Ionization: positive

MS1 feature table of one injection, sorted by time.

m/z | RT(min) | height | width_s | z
579.584 | 16.62 | 2.1e1 | 4 | -
505.455 | 16.62 | 1.7e1 | 7 | -
672.648 | 16.62 | 1.6e1 | 7 | -
764.543 | 16.62 | 1.5e1 | 6 | -
357.266 | 16.63 | 4.2e1 | 10 | -
562.538 | 16.63 | 3.9e1 | 13 | -
648.659 | 16.63 | 3.4e1 | 12 | -
313.243 | 16.63 | 2.8e1 | 4 | -
143.967 | 16.63 | 2.4e1 | 8 | -
676.682 | 16.63 | 1.9e1 | 4 | -
660.509 | 16.63 | 1.8e1 | 3 | -
524.520 | 16.63 | 4.0e1 | 3 | -
602.565 | 16.63 | 2.9e1 | 5 | -
624.633 | 16.63 | 2.8e1 | 5 | -
619.593 | 16.63 | 2.6e1 | 6 | -
512.528 | 16.63 | 2.4e1 | 4 | -
250.183 | 16.63 | 2.0e1 | 3 | -
564.557 | 16.64 | 4.9e1 | 20 | 1
591.563 | 16.64 | 2.5e1 | 8 | -
546.504 | 16.64 | 2.2e1 | 5 | -
506.478 | 16.64 | 2.0e1 | 8 | -
527.537 | 16.64 | 1.4e1 | 6 | -
182.194 | 16.66 | 4.9e1 | 13 | -
805.555 | 16.66 | 4.6e1 | 3 | -
539.542 | 16.66 | 2.2e1 | 6 | -
129.990 | 16.66 | 1.6e1 | 7 | -
518.471 | 16.66 | 1.6e1 | 4 | -
436.353 | 16.67 | 5.2e1 | 5 | -
664.681 | 16.67 | 2.8e1 | 7 | -
625.649 | 16.67 | 1.7e1 | 7 | -
532.218 | 16.67 | 1.5e1 | 3 | -
783.584 | 16.68 | 4.9e1 | 3 | -
443.344 | 16.68 | 2.6e1 | 5 | -
569.588 | 16.68 | 2.5e1 | 6 | -
473.347 | 16.68 | 2.0e1 | 5 | -
273.169 | 16.68 | 1.9e1 | 5 | -
584.618 | 16.68 | 1.7e1 | 7 | -
708.512 | 16.68 | 1.5e1 | 6 | -
406.340 | 16.69 | 3.4e1 | 4 | -
385.299 | 16.69 | 3.0e1 | 9 | -
656.621 | 16.69 | 2.4e1 | 9 | -
598.629 | 16.69 | 1.6e1 | 5 | -
547.507 | 16.69 | 1.6e1 | 7 | -
550.541 | 16.70 | 4.3e1 | 7 | -
540.551 | 16.70 | 3.1e1 | 7 | -
529.433 | 16.70 | 2.4e1 | 5 | -
532.496 | 16.70 | 2.3e1 | 3 | -
534.507 | 16.70 | 2.1e1 | 3 | -
661.646 | 16.70 | 1.6e1 | 7 | -
479.444 | 16.70 | 1.4e1 | 6 | -
650.654 | 16.71 | 3.5e1 | 5 | -
577.538 | 16.71 | 2.6e1 | 3 | -
595.611 | 16.71 | 2.1e1 | 8 | -
496.496 | 16.71 | 1.7e1 | 3 | -
484.392 | 16.71 | 1.7e1 | 8 | -
424.373 | 16.71 | 1.6e1 | 6 | -
634.624 | 16.72 | 3.8e1 | 6 | -
663.475 | 16.72 | 2.9e1 | 8 | -
628.577 | 16.72 | 2.5e1 | 4 | -
707.501 | 16.72 | 2.1e1 | 4 | -
341.269 | 16.72 | 1.8e1 | 8 | -
612.546 | 16.72 | 1.5e1 | 5 | -
401.293 | 16.73 | 3.6e1 | 11 | -
546.504 | 16.73 | 2.6e1 | 4 | -
520.485 | 16.73 | 2.4e1 | 12 | -
112.020 | 16.73 | 1.8e1 | 11 | -
112.093 | 16.73 | 1.8e1 | 5 | -
715.200 | 16.73 | 1.7e1 | 5 | -
616.576 | 16.74 | 3.0e1 | 8 | -
664.499 | 16.74 | 1.4e1 | 4 | -
633.602 | 16.74 | 1.4e1 | 4 | -
646.630 | 16.74 | 3.7e1 | 17 | -
593.589 | 16.74 | 3.3e1 | 7 | -
575.537 | 16.74 | 1.4e1 | 5 | -
682.658 | 16.74 | 1.4e1 | 3 | -
510.507 | 16.75 | 3.0e1 | 5 | -
445.325 | 16.75 | 2.9e1 | 6 | -
580.584 | 16.76 | 5.6e1 | 8 | -
552.554 | 16.76 | 4.5e1 | 9 | -
536.510 | 16.76 | 3.1e1 | 2 | -
385.293 | 16.76 | 2.8e1 | 3 | -
473.356 | 16.76 | 2.1e1 | 5 | -
637.652 | 16.76 | 1.9e1 | 2 | -
610.634 | 16.77 | 3.7e1 | 10 | -
644.622 | 16.77 | 3.5e1 | 10 | -
217.107 | 16.77 | 3.0e1 | 8 | -
567.572 | 16.77 | 2.7e1 | 3 | -
649.658 | 16.77 | 2.0e1 | 3 | -
650.490 | 16.77 | 1.5e1 | 4 | -
429.313 | 16.78 | 2.9e1 | 4 | -
587.517 | 16.78 | 2.5e1 | 5 | -
619.462 | 16.78 | 2.3e1 | 8 | -
485.391 | 16.78 | 2.1e1 | 9 | -
112.088 | 16.78 | 1.7e1 | 4 | -
594.596 | 16.79 | 6.0e1 | 8 | -
648.638 | 16.79 | 3.8e1 | 6 | -
603.565 | 16.79 | 2.1e1 | 3 | -
569.599 | 16.79 | 1.8e1 | 6 | -
554.569 | 16.79 | 3.8e1 | 11 | -
633.625 | 16.79 | 2.8e1 | 3 | -
621.610 | 16.79 | 2.6e1 | 8 | -
658.635 | 16.79 | 2.6e1 | 13 | -
672.651 | 16.79 | 2.5e1 | 4 | -
487.378 | 16.79 | 2.4e1 | 3 | -
496.486 | 16.79 | 2.1e1 | 7 | -
675.505 | 16.79 | 1.9e1 | 5 | -
626.554 | 16.79 | 1.8e1 | 5 | -
582.598 | 16.80 | 4.8e1 | 13 | -
596.615 | 16.80 | 4.5e1 | 8 | -
607.606 | 16.80 | 2.9e1 | 3 | -
674.662 | 16.80 | 2.5e1 | 4 | -
279.160 | 16.80 | 1.7e1 | 5 | -
608.618 | 16.81 | 6.0e1 | 10 | -
512.520 | 16.81 | 2.6e1 | 4 | -
532.489 | 16.81 | 2.3e1 | 9 | -
550.533 | 16.82 | 4.1e1 | 6 | -
540.551 | 16.82 | 3.4e1 | 6 | -
674.647 | 16.82 | 3.2e1 | 5 | -
567.558 | 16.82 | 2.9e1 | 3 | -
532.466 | 16.82 | 2.2e1 | 5 | -
692.705 | 16.82 | 2.2e1 | 5 | -
658.509 | 16.82 | 2.2e1 | 4 | -
526.544 | 16.83 | 3.0e1 | 7 | -
656.608 | 16.83 | 2.9e1 | 4 | -
510.497 | 16.83 | 2.7e1 | 4 | -
579.577 | 16.83 | 2.6e1 | 4 | -
491.422 | 16.83 | 2.2e1 | 6 | -
691.510 | 16.83 | 2.2e1 | 5 | -
704.708 | 16.83 | 1.7e1 | 3 | -
250.179 | 16.83 | 1.7e1 | 6 | -
495.461 | 16.83 | 1.6e1 | 5 | -
504.445 | 16.83 | 1.4e1 | 7 | -
635.445 | 16.83 | 1.4e1 | 4 | -
184.990 | 16.83 | 1.4e1 | 7 | -
406.332 | 16.84 | 4.2e1 | 10 | -
524.522 | 16.84 | 4.1e1 | 8 | -
542.133 | 16.84 | 4.1e1 | 6 | 1
338.351 | 16.84 | 3.7e1 | 3 | -
581.596 | 16.84 | 2.9e1 | 6 | -
615.561 | 16.84 | 2.2e1 | 5 | -
535.505 | 16.84 | 2.0e1 | 12 | -
520.491 | 16.84 | 2.0e1 | 4 | -
355.278 | 16.84 | 1.8e1 | 10 | -
702.539 | 16.84 | 1.5e1 | 5 | -
576.547 | 16.85 | 4.5e1 | 7 | 1
551.194 | 16.85 | 3.4e1 | 4 | -
560.519 | 16.85 | 3.0e1 | 4 | -
313.240 | 16.85 | 3.0e1 | 10 | -
506.481 | 16.85 | 2.6e1 | 4 | -
663.674 | 16.85 | 2.3e1 | 9 | -
341.946 | 16.85 | 1.6e1 | 9 | -
512.432 | 16.85 | 1.4e1 | 8 | -
606.592 | 16.85 | 5.8e1 | 5 | -
550.191 | 16.85 | 4.2e1 | 5 | -
602.573 | 16.85 | 3.6e1 | 8 | -
662.662 | 16.85 | 3.3e1 | 4 | -
630.602 | 16.85 | 3.3e1 | 15 | -
621.617 | 16.85 | 3.0e1 | 3 | -
642.592 | 16.85 | 2.6e1 | 7 | -
589.545 | 16.85 | 2.3e1 | 10 | -
136.026 | 16.85 | 1.7e1 | 20 | -
681.475 | 16.85 | 1.5e1 | 6 | -
690.689 | 16.86 | 3.0e1 | 8 | -
591.565 | 16.86 | 3.0e1 | 6 | -
548.516 | 16.86 | 2.5e1 | 3 | -
549.517 | 16.86 | 2.2e1 | 9 | -
647.635 | 16.86 | 2.1e1 | 4 | -
539.543 | 16.86 | 2.1e1 | 8 | -
533.368 | 16.86 | 1.8e1 | 7 | -
675.539 | 16.86 | 1.6e1 | 3 | -
552.548 | 16.87 | 4.9e1 | 7 | -
146.984 | 16.87 | 3.3e1 | 14 | -
508.483 | 16.87 | 2.2e1 | 5 | -
112.091 | 16.87 | 1.8e1 | 11 | -
564.549 | 16.88 | 4.3e1 | 4 | -
636.652 | 16.88 | 3.7e1 | 14 | -
567.578 | 16.88 | 3.4e1 | 9 | -
593.591 | 16.88 | 3.3e1 | 3 | -
415.300 | 16.88 | 2.6e1 | 10 | -
642.599 | 16.88 | 2.0e1 | 7 | -
556.574 | 16.88 | 1.6e1 | 4 | -
751.535 | 16.88 | 1.5e1 | 3 | -
540.555 | 16.89 | 4.0e1 | 8 | -
619.604 | 16.89 | 3.2e1 | 9 | -
579.569 | 16.89 | 3.0e1 | 5 | -
512.527 | 16.89 | 2.8e1 | 5 | -
603.557 | 16.89 | 2.3e1 | 7 | -
649.653 | 16.89 | 2.2e1 | 5 | -
635.618 | 16.89 | 2.1e1 | 5 | -
102.092 | 16.89 | 1.8e1 | 9 | -
129.993 | 16.89 | 1.6e1 | 6 | -
522.510 | 16.90 | 3.1e1 | 3 | -
588.557 | 16.90 | 3.0e1 | 4 | -
493.459 | 16.90 | 1.9e1 | 5 | -
501.391 | 16.90 | 1.5e1 | 3 | -
144.985 | 16.90 | 5.6e1 | 4 | -
566.573 | 16.90 | 5.5e1 | 8 | -
578.565 | 16.90 | 5.0e1 | 7 | -
606.602 | 16.91 | 5.3e1 | 5 | -
618.601 | 16.91 | 5.2e1 | 9 | -
